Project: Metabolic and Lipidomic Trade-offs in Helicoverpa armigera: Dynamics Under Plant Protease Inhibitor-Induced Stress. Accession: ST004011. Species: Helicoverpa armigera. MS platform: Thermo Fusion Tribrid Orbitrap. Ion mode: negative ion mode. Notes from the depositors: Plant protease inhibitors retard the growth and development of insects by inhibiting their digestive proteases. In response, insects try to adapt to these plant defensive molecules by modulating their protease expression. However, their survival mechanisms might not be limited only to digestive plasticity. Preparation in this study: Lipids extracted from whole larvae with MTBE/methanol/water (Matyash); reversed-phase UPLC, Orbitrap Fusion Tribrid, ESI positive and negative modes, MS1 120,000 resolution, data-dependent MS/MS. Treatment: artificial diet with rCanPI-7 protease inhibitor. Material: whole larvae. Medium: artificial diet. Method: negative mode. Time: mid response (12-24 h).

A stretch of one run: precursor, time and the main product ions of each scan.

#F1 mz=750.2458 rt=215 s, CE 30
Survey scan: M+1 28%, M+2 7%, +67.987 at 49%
<mz_values>478.294 281.249 112.985 125.034 652.167 677.112 95.001 313.183 541.953 538.769 203.763 733.021 613.641 121.890 237.864</mz_values>
<intensity_values>100 68 25 11 10 10 10 10 10 9 9 9 9 9 8</intensity_values>

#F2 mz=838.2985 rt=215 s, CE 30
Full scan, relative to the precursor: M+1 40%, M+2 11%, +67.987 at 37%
<mz_values>112.986 148.832 180.973 148.839 148.820 148.845 248.961 148.826 148.815 148.850 553.980 792.928 323.857 148.856 147.886 88.124 277.849 624.823 596.216 626.133 115.904 115.107 239.901</mz_values>
<intensity_values>100 43 19 18 15 14 14 14 13 12 10 10 9 9 9 8 8 8 8 7 7 7 7</intensity_values>

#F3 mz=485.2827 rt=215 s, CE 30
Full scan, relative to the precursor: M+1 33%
<mz_values>485.283 173.488</mz_values>
<intensity_values>100 1</intensity_values>

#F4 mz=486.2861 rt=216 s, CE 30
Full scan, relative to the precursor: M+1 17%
<mz_values>486.286 453.082 98.094 142.059 398.684 209.185</mz_values>
<intensity_values>100 1 1 1 1 1</intensity_values>

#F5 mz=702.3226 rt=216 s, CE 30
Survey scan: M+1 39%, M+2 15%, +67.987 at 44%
<mz_values>112.986</mz_values>
<intensity_values>100</intensity_values>

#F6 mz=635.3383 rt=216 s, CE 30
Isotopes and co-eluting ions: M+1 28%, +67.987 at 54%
<mz_values>112.986 113.989</mz_values>
<intensity_values>100 10</intensity_values>

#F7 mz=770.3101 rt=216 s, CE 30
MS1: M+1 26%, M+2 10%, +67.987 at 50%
<mz_values>112.986 180.973</mz_values>
<intensity_values>100 12</intensity_values>

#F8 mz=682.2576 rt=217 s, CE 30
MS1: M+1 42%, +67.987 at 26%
<mz_values>281.249 478.295 112.985 410.310 93.975 196.038</mz_values>
<intensity_values>100 76 14 7 4 4</intensity_values>

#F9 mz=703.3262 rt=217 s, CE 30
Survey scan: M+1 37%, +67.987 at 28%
<mz_values>112.986 692.983 407.118 647.446 218.978 282.251 407.978 233.918 396.474</mz_values>
<intensity_values>100 6 6 6 6 6 6 5 5</intensity_values>

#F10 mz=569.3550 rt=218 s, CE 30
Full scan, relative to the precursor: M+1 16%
<mz_values>282.252 283.255 284.258 281.249 509.335 508.332 100.933 224.070 252.272</mz_values>
<intensity_values>100 57 50 36 34 9 5 4 4</intensity_values>

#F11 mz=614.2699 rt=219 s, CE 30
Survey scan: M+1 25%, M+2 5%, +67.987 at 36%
<mz_values>281.249 478.294 410.310 196.038</mz_values>
<intensity_values>100 63 7 6</intensity_values>

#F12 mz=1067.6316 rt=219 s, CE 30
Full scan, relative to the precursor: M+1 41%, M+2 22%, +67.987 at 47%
<mz_values>281.249 478.295 409.308 410.313 419.402 1008.611 930.371 472.183 433.044 568.731 187.222 171.872 97.056</mz_values>
<intensity_values>100 99 12 7 6 6 6 6 6 6 5 5 5</intensity_values>

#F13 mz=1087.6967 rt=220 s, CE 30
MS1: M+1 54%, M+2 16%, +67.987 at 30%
<mz_values>281.249 506.326 224.070 407.421</mz_values>
<intensity_values>100 83 6 6</intensity_values>

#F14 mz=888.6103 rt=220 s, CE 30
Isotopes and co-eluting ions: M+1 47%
<mz_values>281.249 478.294</mz_values>
<intensity_values>100 29</intensity_values>

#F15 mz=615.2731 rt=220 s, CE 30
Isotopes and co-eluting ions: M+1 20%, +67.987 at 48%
<mz_values>282.252 479.298 281.249 478.296 475.176 83.984 447.232 453.424 105.893</mz_values>
<intensity_values>100 85 55 8 6 6 6 6 5</intensity_values>

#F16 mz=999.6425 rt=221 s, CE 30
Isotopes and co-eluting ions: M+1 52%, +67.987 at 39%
<mz_values>281.249 478.294 196.038</mz_values>
<intensity_values>100 37 6</intensity_values>

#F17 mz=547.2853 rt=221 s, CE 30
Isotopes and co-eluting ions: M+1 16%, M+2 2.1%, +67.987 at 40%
<mz_values>282.252 281.249 479.297 196.038</mz_values>
<intensity_values>100 36 27 5</intensity_values>

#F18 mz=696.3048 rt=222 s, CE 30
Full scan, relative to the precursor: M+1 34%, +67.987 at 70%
<mz_values>174.956 146.961 425.886 133.055 485.108 465.755 345.652 354.039 332.892 406.426 200.163 76.052</mz_values>
<intensity_values>100 33 7 6 6 6 6 6 5 5 5 5</intensity_values>

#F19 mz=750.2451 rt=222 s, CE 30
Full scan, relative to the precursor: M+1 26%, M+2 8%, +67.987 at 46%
<mz_values>478.295 281.249 112.985 316.931 181.141 338.049 410.031 269.942</mz_values>
<intensity_values>100 56 16 9 8 7 7 7</intensity_values>

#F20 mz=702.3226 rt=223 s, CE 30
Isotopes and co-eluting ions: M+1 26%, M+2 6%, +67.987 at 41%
<mz_values>112.986</mz_values>
<intensity_values>100</intensity_values>

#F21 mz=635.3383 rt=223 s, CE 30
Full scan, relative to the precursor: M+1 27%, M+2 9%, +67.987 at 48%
<mz_values>112.986 113.989 282.252</mz_values>
<intensity_values>100 6 5</intensity_values>

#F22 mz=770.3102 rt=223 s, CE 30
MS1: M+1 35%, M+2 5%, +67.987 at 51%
<mz_values>112.986 180.973</mz_values>
<intensity_values>100 12</intensity_values>

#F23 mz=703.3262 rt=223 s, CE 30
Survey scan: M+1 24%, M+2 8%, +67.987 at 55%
<mz_values>112.986 691.797 222.744 311.291 309.744 101.136</mz_values>
<intensity_values>100 5 5 5 4 4</intensity_values>

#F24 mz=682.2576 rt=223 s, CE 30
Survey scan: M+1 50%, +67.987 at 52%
<mz_values>281.249 478.294 112.985 196.038 410.311</mz_values>
<intensity_values>100 81 12 11 7</intensity_values>

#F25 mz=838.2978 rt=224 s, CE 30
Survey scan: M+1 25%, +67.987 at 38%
<mz_values>112.986 148.830 180.973 148.840 148.821 148.849 248.960 148.812 148.860 518.756 719.495 184.922 275.881 566.081 573.164 566.789</mz_values>
<intensity_values>100 31 20 20 14 13 13 11 9 8 7 7 7 7 6 6</intensity_values>

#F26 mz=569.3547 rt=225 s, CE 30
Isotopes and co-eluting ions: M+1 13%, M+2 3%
<mz_values>282.252 283.255 281.249 284.258 509.336 508.335 485.286 519.001 121.947 367.976 274.169 196.116 432.695 118.109 258.919 110.859</mz_values>
<intensity_values>100 55 42 40 25 11 8 7 7 6 6 6 6 6 5 5</intensity_values>

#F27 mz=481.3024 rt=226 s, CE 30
<mz_values>282.252 284.258 283.255 281.249 198.043 185.039 279.111 207.813 91.909</mz_values>
<intensity_values>100 88 74 35 13 10 9 9 9</intensity_values>

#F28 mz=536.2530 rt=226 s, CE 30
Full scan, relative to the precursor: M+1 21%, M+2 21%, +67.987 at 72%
<mz_values>281.249 148.830 478.293 148.837 148.842 148.824 148.848 410.310 196.038 148.854 148.818 382.237 493.811 404.879 350.145 380.145 190.785 171.932 493.335 314.168</mz_values>
<intensity_values>100 27 27 16 14 12 12 10 9 9 9 7 6 6 6 6 6 6 6 6</intensity_values>

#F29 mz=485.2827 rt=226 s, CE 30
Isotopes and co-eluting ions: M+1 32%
<mz_values>485.283 173.488</mz_values>
<intensity_values>100 2</intensity_values>

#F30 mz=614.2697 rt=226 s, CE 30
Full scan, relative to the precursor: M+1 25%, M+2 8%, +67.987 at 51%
<mz_values>281.249 478.294 196.038 410.312</mz_values>
<intensity_values>100 56 6 5</intensity_values>

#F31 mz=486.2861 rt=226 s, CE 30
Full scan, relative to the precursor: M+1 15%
<mz_values>486.286 199.214 380.133 196.238 364.836 394.108 132.140 216.753 220.957 215.874 176.968</mz_values>
<intensity_values>100 1 1 1 1 1 1 1 1 1 1</intensity_values>

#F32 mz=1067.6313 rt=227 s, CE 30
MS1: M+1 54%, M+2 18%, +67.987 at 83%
<mz_values>281.249 478.295 977.908 630.438 405.805 564.263 235.904 834.977 140.969 154.875</mz_values>
<intensity_values>100 91 12 11 11 10 9 9 9 8</intensity_values>

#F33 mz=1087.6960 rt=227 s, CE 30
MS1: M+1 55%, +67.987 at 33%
<mz_values>281.249 506.325 513.113 536.175 424.334 879.425 76.940</mz_values>
<intensity_values>100 83 12 11 11 11 8</intensity_values>

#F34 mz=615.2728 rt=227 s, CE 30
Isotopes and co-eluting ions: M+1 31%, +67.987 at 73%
<mz_values>282.252 479.298 281.249 478.293 196.038 174.875 90.950 97.890</mz_values>
<intensity_values>100 90 47 10 9 6 6 5</intensity_values>

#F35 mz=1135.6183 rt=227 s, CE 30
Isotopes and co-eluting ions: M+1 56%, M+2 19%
<mz_values>478.294 281.250 1005.839 640.816 642.151 129.850 221.234 98.869 650.986 249.958 84.001</mz_values>
<intensity_values>100 69 21 20 18 18 17 17 16 16 15</intensity_values>

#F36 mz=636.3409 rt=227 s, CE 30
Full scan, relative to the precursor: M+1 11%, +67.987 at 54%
<mz_values>112.986 148.837 148.828 148.846 148.818 148.810 148.855 148.864 159.126 199.892 110.046 456.006 426.847 440.094 395.041 607.566 572.468 215.815 215.944 520.052 581.039</mz_values>
<intensity_values>100 84 80 58 46 36 34 27 27 25 23 23 22 22 21 21 21 19 19 19 18</intensity_values>

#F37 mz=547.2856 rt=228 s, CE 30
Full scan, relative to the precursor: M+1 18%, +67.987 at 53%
<mz_values>282.252 281.249 479.298 196.038</mz_values>
<intensity_values>100 39 25 6</intensity_values>

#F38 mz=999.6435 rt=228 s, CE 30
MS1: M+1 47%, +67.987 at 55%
<mz_values>281.249 478.294 416.042 408.762 409.311</mz_values>
<intensity_values>100 39 5 5 4</intensity_values>

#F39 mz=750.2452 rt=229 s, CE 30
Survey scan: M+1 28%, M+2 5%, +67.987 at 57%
<mz_values>478.294 281.249 112.985 198.206 525.097 445.874 279.255 118.062 253.975 503.566 175.072 406.399 299.353 104.030 406.364</mz_values>
<intensity_values>100 71 24 6 6 6 6 5 5 5 5 5 5 5 5</intensity_values>

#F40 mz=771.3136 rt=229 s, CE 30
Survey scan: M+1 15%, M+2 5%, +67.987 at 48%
<mz_values>112.986 173.484 450.894 412.591 93.632 132.542 119.711 137.535 80.630 75.918 156.627 78.554 124.402</mz_values>
<intensity_values>100 27 10 10 10 10 10 10 9 9 9 9 9</intensity_values>
